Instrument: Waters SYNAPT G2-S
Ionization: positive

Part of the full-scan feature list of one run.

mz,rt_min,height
452.077,3.83,3.1e3
187.112,3.83,2.8e3
301.144,3.83,2.7e3
155.086,3.83,2.6e3
303.089,3.83,2.3e3
173.079,3.83,2.3e3
231.101,3.83,2.2e3
165.071,3.83,2.2e3
419.102,3.83,2.2e3
499.121,3.83,2.1e3
471.218,3.83,2.0e3
444.132,3.83,1.7e3
261.078,3.83,1.7e3
152.062,3.83,1.7e3
221.118,3.83,1.6e3
337.162,3.83,1.5e3
394.196,3.83,1.2e3
333.133,3.83,9.0e2
217.105,3.83,7.6e2
110.976,3.83,6.3e2
189.091,3.88,2.9e3
165.055,3.88,2.8e3
319.061,3.94,3.5e3
137.060,3.94,3.3e3
263.089,3.94,3.1e3
269.136,3.94,2.9e3
215.107,3.94,2.4e3
343.139,3.94,2.2e3
421.114,3.94,1.8e3
389.123,3.94,1.0e3
191.941,3.94,6.2e2
109.065,3.94,5.9e2
265.107,4.02,2.3e3
405.117,4.02,1.8e3
423.126,4.02,1.6e3
217.032,4.02,7.8e2
157.102,4.08,3.2e3
116.061,4.08,3.2e3
335.147,4.08,2.6e3
180.102,4.08,2.5e3
145.065,4.08,2.3e3
277.052,4.08,2.0e3
153.070,4.08,1.9e3
179.055,4.08,1.9e3
309.179,4.08,1.5e3
289.144,4.08,1.3e3
168.081,4.08,1.3e3
113.024,4.08,1.2e3
455.085,4.08,9.2e2
833.283,4.16,3.7e3
399.163,4.16,2.6e3
158.962,4.16,1.1e3
195.138,4.16,6.0e2
411.126,4.16,4.3e2
351.142,4.22,3.0e3
413.266,4.22,3.0e3
523.253,4.22,1.1e3
455.190,4.22,1.1e3
287.091,4.22,9.8e2
177.054,4.22,5.8e2
159.039,4.30,3.7e3
201.092,4.30,3.3e3
430.034,4.30,3.1e3
358.050,4.30,3.0e3
438.134,4.30,2.8e3
203.046,4.30,2.7e3
469.064,4.30,2.5e3
433.081,4.30,2.4e3
402.041,4.30,2.2e3
467.060,4.30,2.1e3
229.053,4.30,1.4e3
285.113,4.30,1.3e3
467.152,4.30,1.1e3
232.998,4.30,1.0e3
508.084,4.30,9.6e2
526.088,4.30,8.4e2
409.183,4.36,2.0e3
431.136,4.36,1.1e3
221.079,4.42,2.1e3
245.154,4.42,1.2e3
479.189,4.42,9.7e2
118.066,4.50,3.7e3
185.023,4.50,3.2e3
123.081,4.50,3.0e3
201.128,4.50,2.9e3
163.112,4.50,2.6e3
219.138,4.50,2.4e3
147.117,4.50,2.2e3
413.141,4.50,1.7e3
183.117,4.50,1.6e3
132.081,4.50,1.4e3
239.107,4.50,1.3e3
181.123,4.50,1.2e3
109.102,4.50,1.2e3
229.155,4.50,1.0e3
179.107,4.50,8.4e2
281.137,4.50,8.0e2
131.086,4.56,3.6e3
507.081,4.56,3.3e3
229.087,4.56,3.3e3
281.077,4.56,3.2e3
469.205,4.56,2.8e3
130.078,4.56,2.6e3
217.044,4.56,2.6e3
115.039,4.56,2.4e3
165.090,4.56,2.3e3
291.032,4.56,1.9e3
121.102,4.56,1.7e3
223.096,4.56,1.6e3
292.038,4.56,1.4e3
138.034,4.56,1.2e3
339.178,4.56,1.1e3
147.039,4.56,1.1e3
189.127,4.56,1.0e3
460.103,4.64,2.0e3
211.132,4.64,9.1e2
233.153,4.64,7.9e2
289.106,4.64,7.4e2
235.133,4.69,2.0e3
297.167,4.69,1.4e3
387.162,4.69,1.2e3
370.107,4.69,1.2e3
147.081,4.77,2.1e3
276.129,4.77,7.2e2
486.233,4.77,5.1e2
130.967,4.83,7.8e2
391.070,4.83,3.6e2
189.093,4.89,1.3e3
117.935,4.89,9.3e2
114.972,4.89,7.0e2
113.964,4.97,2.4e3
181.086,4.97,1.1e3
126.972,4.97,1.1e3
171.150,4.97,1.0e3
193.159,4.97,6.0e2
192.949,4.97,4.9e2
451.195,4.97,4.5e2
413.175,4.97,3.7e2
195.088,4.97,2.9e2
165.091,5.03,3.7e3
413.142,5.03,2.5e3
223.169,5.03,1.7e3
281.173,5.03,1.2e3
471.183,5.03,9.8e2
112.956,5.03,9.2e2
142.967,5.03,7.6e2
357.190,5.03,4.0e2
247.892,5.03,3.7e2
110.009,5.03,3.5e2
193.918,5.03,3.4e2
116.976,5.03,2.6e2
177.055,5.11,3.6e3
153.019,5.11,3.5e3
305.186,5.11,3.2e3
385.146,5.11,2.8e3
370.155,5.11,2.5e3
289.102,5.11,2.1e3
199.022,5.11,1.9e3
443.097,5.11,1.4e3
141.959,5.11,1.2e3
161.059,5.11,8.4e2
208.944,5.11,6.8e2
167.107,5.11,6.4e2
411.235,5.11,6.0e2
469.168,5.11,5.9e2
191.941,5.11,5.7e2
199.181,5.11,3.9e2
345.155,5.11,3.5e2
137.061,5.16,1.1e3
372.237,5.16,8.2e2
209.928,5.16,4.8e2
303.124,5.16,3.4e2
189.128,5.16,3.2e2
143.959,5.16,2.6e2
177.128,5.24,3.6e3
403.136,5.24,3.1e3
471.220,5.24,1.6e3
443.128,5.24,1.5e3
125.987,5.24,1.3e3
218.928,5.24,1.2e3
236.939,5.24,1.1e3
360.239,5.24,9.6e2
250.900,5.24,6.4e2
156.043,5.24,5.1e2
246.116,5.24,3.5e2
220.112,5.24,3.3e2
219.175,5.24,2.5e2
195.066,5.30,3.7e3
137.988,5.30,3.3e3
190.934,5.30,1.9e3
268.911,5.30,1.4e3
345.178,5.30,9.6e2
144.993,5.30,8.3e2
237.936,5.30,4.7e2
145.930,5.30,3.7e2
101.941,5.30,3.5e2
103.956,5.30,3.5e2
290.860,5.30,2.6e2
383.133,5.36,3.5e3
407.167,5.36,3.0e3
207.102,5.36,2.7e3
318.229,5.36,1.9e3
151.923,5.36,1.4e3
299.201,5.36,1.3e3
370.222,5.36,1.2e3
430.176,5.36,1.1e3
245.894,5.36,1.0e3
223.908,5.36,9.4e2
184.885,5.36,7.2e2
191.071,5.36,7.0e2
209.940,5.36,5.6e2
215.126,5.36,2.7e2
235.170,5.44,1.8e3
149.025,5.44,6.3e2
282.222,5.44,4.4e2
181.933,5.44,4.3e2
223.095,5.49,2.4e3
133.065,5.49,2.3e3
239.059,5.49,1.1e3
159.957,5.49,8.9e2
245.077,5.49,8.1e2
167.917,5.49,7.4e2
214.918,5.49,4.0e2
440.168,5.57,1.8e3
124.086,5.57,1.0e3
287.128,5.57,9.5e2
131.951,5.63,6.7e2
195.118,5.63,5.6e2
331.209,5.63,3.5e2
345.133,5.71,3.8e3
327.123,5.71,3.6e3
199.112,5.71,3.3e3
377.091,5.71,2.7e3
452.076,5.71,2.6e3
253.122,5.71,2.6e3
210.055,5.71,2.6e3
271.133,5.71,2.2e3
227.107,5.71,2.0e3
283.133,5.71,1.8e3
438.122,5.71,1.8e3
265.122,5.71,1.7e3
359.079,5.71,1.6e3
410.152,5.71,9.7e2
461.141,5.71,8.8e2
399.163,5.71,8.4e2
280.097,5.71,7.1e2
393.151,5.77,3.3e3
345.187,5.77,1.5e3
301.128,5.77,5.4e2
425.117,5.77,4.6e2
301.143,5.77,4.2e2
227.129,5.83,2.8e3
211.132,5.83,1.9e3
165.055,5.91,3.6e3
125.097,5.91,2.6e3
434.065,5.91,1.0e3
306.189,5.91,9.6e2
373.147,5.91,7.2e2
217.105,5.91,5.2e2
157.102,5.97,3.5e3
209.133,5.97,2.4e3
412.166,5.97,1.8e3
141.019,5.97,8.0e2
293.173,6.05,3.7e3
235.170,6.05,3.5e3
356.243,6.05,2.8e3
467.189,6.05,2.7e3
217.123,6.05,2.6e3
352.212,6.05,2.5e3
263.127,6.05,2.3e3
411.200,6.05,2.3e3
333.131,6.05,1.3e3
236.169,6.05,1.2e3
239.126,6.05,1.0e3
151.076,6.11,3.5e3
229.143,6.11,2.9e3
203.180,6.11,2.7e3
457.232,6.11,1.3e3
115.965,6.11,8.9e2
293.188,6.19,3.6e3
523.253,6.19,3.4e3
543.281,6.19,3.2e3
499.214,6.19,3.2e3
118.066,6.19,3.1e3
187.112,6.19,2.9e3
221.154,6.19,2.9e3
121.065,6.19,2.6e3
433.147,6.19,2.3e3
168.081,6.19,1.7e3
142.077,6.19,1.3e3
311.146,6.25,2.2e3
478.263,6.25,2.1e3
239.163,6.25,1.8e3
233.154,6.25,1.6e3
471.222,6.25,1.6e3
237.111,6.31,3.8e3
479.187,6.31,3.5e3
139.113,6.31,3.2e3
429.172,6.31,2.1e3
395.239,6.39,3.1e3
383.168,6.39,3.0e3
486.174,6.39,2.7e3
185.133,6.39,2.2e3
527.248,6.39,2.2e3
153.069,6.39,2.1e3
397.255,6.39,2.0e3
137.096,6.39,2.0e3
165.070,6.39,1.5e3
152.063,6.39,1.4e3
379.174,6.39,1.3e3
382.258,6.45,3.0e3
289.216,6.45,2.9e3
383.107,6.45,2.5e3
171.117,6.45,2.5e3
297.184,6.45,2.4e3
249.185,6.45,2.3e3
213.164,6.45,2.3e3
525.231,6.45,9.3e2
353.157,6.53,3.6e3
327.145,6.53,2.7e3
323.183,6.53,2.7e3
351.142,6.53,2.6e3
351.214,6.53,2.6e3
339.178,6.53,2.4e3
323.146,6.53,1.6e3
189.128,6.53,1.5e3
555.276,6.53,1.5e3
307.152,6.53,1.4e3
283.152,6.53,1.3e3
177.164,6.53,1.2e3
337.162,6.59,2.6e3
349.199,6.59,2.6e3
247.169,6.59,2.3e3
219.138,6.59,2.3e3
261.147,6.59,2.2e3
163.112,6.59,2.0e3
349.163,6.59,2.0e3
241.195,6.59,1.7e3
495.220,6.59,1.7e3
229.159,6.59,1.6e3
191.143,6.59,1.2e3
551.244,6.59,1.1e3
314.178,6.59,9.5e2
371.259,6.67,3.5e3
233.117,6.67,3.2e3
107.086,6.67,3.2e3
217.032,6.67,2.7e3
355.135,6.67,2.5e3
140.069,6.67,1.1e3
433.184,6.73,3.6e3
109.102,6.73,2.6e3
215.106,6.73,2.2e3
393.189,6.73,2.0e3
375.178,6.73,1.6e3
411.200,6.73,1.6e3
287.163,6.73,1.2e3
417.224,6.73,9.9e2
165.128,6.73,8.4e2
259.133,6.79,2.7e3
263.164,6.79,2.6e3
193.122,6.79,2.3e3
307.189,6.79,2.1e3
249.148,6.79,1.8e3
175.148,6.79,1.7e3
407.204,6.79,1.4e3
261.185,6.79,1.2e3
251.164,6.79,1.0e3
297.170,6.79,8.4e2
497.235,6.79,8.3e2
217.159,6.87,2.8e3
275.201,6.87,2.3e3
409.220,6.87,2.0e3
309.168,6.87,1.5e3
539.281,6.87,1.3e3
507.220,6.87,1.1e3
427.232,6.87,1.1e3
319.190,6.93,3.7e3
353.193,6.93,2.8e3
333.169,6.93,2.4e3
195.138,6.93,2.4e3
273.185,6.93,2.2e3
360.220,6.93,2.1e3
425.215,6.93,1.7e3
251.201,6.93,1.5e3
243.211,6.93,1.5e3
436.202,6.93,1.2e3
305.174,7.01,3.1e3
405.263,7.01,2.8e3
149.133,7.01,2.7e3
393.225,7.01,2.5e3
391.209,7.01,2.2e3
537.266,7.01,2.1e3
375.214,7.01,1.5e3
525.265,7.01,7.5e2
483.219,7.07,3.6e3
199.149,7.07,3.6e3
509.272,7.07,3.0e3
213.147,7.07,2.2e3
567.278,7.07,2.0e3
457.207,7.07,1.9e3
